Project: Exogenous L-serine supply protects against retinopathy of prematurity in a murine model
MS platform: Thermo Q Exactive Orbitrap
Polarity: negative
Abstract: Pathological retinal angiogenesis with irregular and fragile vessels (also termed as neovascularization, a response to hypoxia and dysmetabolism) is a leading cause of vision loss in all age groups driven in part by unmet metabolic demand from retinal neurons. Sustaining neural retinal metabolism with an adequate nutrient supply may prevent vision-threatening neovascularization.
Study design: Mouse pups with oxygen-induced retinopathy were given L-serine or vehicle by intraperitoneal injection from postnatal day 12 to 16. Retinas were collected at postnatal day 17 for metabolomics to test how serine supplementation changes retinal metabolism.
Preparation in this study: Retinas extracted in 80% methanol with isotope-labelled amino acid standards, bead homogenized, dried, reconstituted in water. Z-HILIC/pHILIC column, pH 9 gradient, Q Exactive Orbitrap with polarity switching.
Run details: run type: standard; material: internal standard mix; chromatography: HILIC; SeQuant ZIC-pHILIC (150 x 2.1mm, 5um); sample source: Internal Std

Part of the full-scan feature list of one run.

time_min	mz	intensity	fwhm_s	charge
6.72	337.8973	8.4e3	11	-
6.74	513.1642	2.5e4	11	-
6.74	121.0280	1.6e4	12	-
6.74	195.9382	1.3e4	23	-
6.74	313.1744	1.1e4	52	-
6.74	76.9809	1.1e4	185	-
6.74	221.8056	1.1e4	8	-
6.74	216.9207	1.0e4	55	-
6.74	283.0302	9.7e3	86	-
6.74	69.8997	9.6e3	42	-
6.74	311.2946	8.9e3	7	-
6.74	221.1032	8.5e3	28	-
6.74	272.8823	8.1e3	11	-
6.74	78.3342	7.8e3	9	-
6.74	258.1099	6.5e3	17	-
6.76	168.9793	7.2e3	13	-
6.81	905.8867	6.1e3	18	-
6.83	310.0350	1.6e4	19	-
6.83	256.0942	1.1e4	48	-
6.83	188.0646	9.6e3	5	-
6.83	123.0380	9.1e3	68	-
6.83	244.0941	8.9e3	8	-
6.83	257.2388	8.0e3	89	-
6.83	271.1303	7.0e3	23	-
6.83	277.1436	6.7e3	9	-
6.87	148.9717	6.7e3	25	-
6.89	191.0755	9.1e3	20	-
6.89	114.0183	9.0e3	37	-
6.89	192.9020	7.7e3	24	-
6.89	203.0755	7.7e3	17	-
6.89	238.0723	7.3e3	13	-
6.89	143.0812	6.7e3	7	-
6.89	189.0404	6.2e3	9	-
6.89	196.9354	6.1e3	25	-
6.92	341.1950	1.9e4	56	-
6.92	327.1899	1.4e4	71	-
6.92	117.9274	1.2e4	88	-
6.92	183.0103	1.1e4	76	-
6.92	221.8063	1.0e4	60	-
6.92	173.0568	8.7e3	19	-
6.92	164.0339	8.6e3	29	-
6.92	335.9010	7.0e3	9	-
6.92	103.0289	6.9e3	32	-
6.92	462.1898	6.8e3	85	-
6.94	298.1554	4.3e4	163	-
6.94	191.0184	3.4e4	15	-
6.94	107.0153	2.6e4	11	-
6.94	311.9007	1.3e4	110	-
6.94	334.9375	1.1e4	40	-
6.94	235.0726	8.1e3	17	-
6.94	293.1785	7.4e3	25	-
6.94	100.6560	6.9e3	8	-
6.96	312.8978	8.9e3	8	-
6.98	94.9628	3.2e4	11	-
6.98	129.0179	2.4e4	15	-
6.98	107.0554	2.0e4	11	-
6.98	156.9503	8.1e3	12	-
6.98	396.8642	7.6e3	13	-
6.98	311.2946	6.9e3	9	-
6.98	314.8725	6.8e3	24	-
6.98	178.0972	6.5e3	8	-
7.01	254.9056	1.5e4	20	-
7.01	172.9152	1.4e4	32	-
7.01	218.9751	1.3e4	84	-
7.01	76.9565	1.2e4	131	-
7.03	94.9964	3.1e4	13	-
7.03	162.9587	9.0e3	47	-
7.03	358.8792	7.5e3	15	-
7.03	136.9900	6.9e3	9	-
7.05	207.0109	1.6e4	166	-
7.05	121.0281	1.5e4	23	-
7.05	94.0034	8.6e3	35	-
7.05	101.0051	8.6e3	21	-
7.07	136.0139	8.7e3	74	-
7.07	153.0292	7.8e3	16	-
7.07	132.0827	6.5e3	15	-
7.12	137.0262	1.6e4	107	-
7.12	78.3648	1.1e4	27	-
7.12	88.4666	9.1e3	72	-
7.12	122.9662	7.9e3	32	-
7.12	281.1147	7.2e3	15	-
7.12	162.0296	7.2e3	35	-
7.12	321.1000	7.1e3	11	-
7.14	277.1435	6.8e3	17	-
7.16	299.1478	1.3e4	54	-
7.16	254.1150	8.4e3	21	-
7.16	85.0395	7.7e3	20	-
7.16	189.0405	7.3e3	11	-
7.16	202.1085	7.3e3	36	-
7.16	145.0587	7.3e3	33	-
7.16	178.0802	6.8e3	15	-
7.19	124.9900	1.3e4	7	-
7.19	121.0030	9.1e3	53	-
7.19	149.0343	8.9e3	29	-
7.19	126.0546	8.8e3	32	-
7.19	210.9304	7.6e3	32	-
7.19	100.6554	7.1e3	29	-
7.19	267.2320	6.6e3	11	-
7.19	173.0567	6.3e3	23	-
7.21	84.4602	1.0e4	29	-
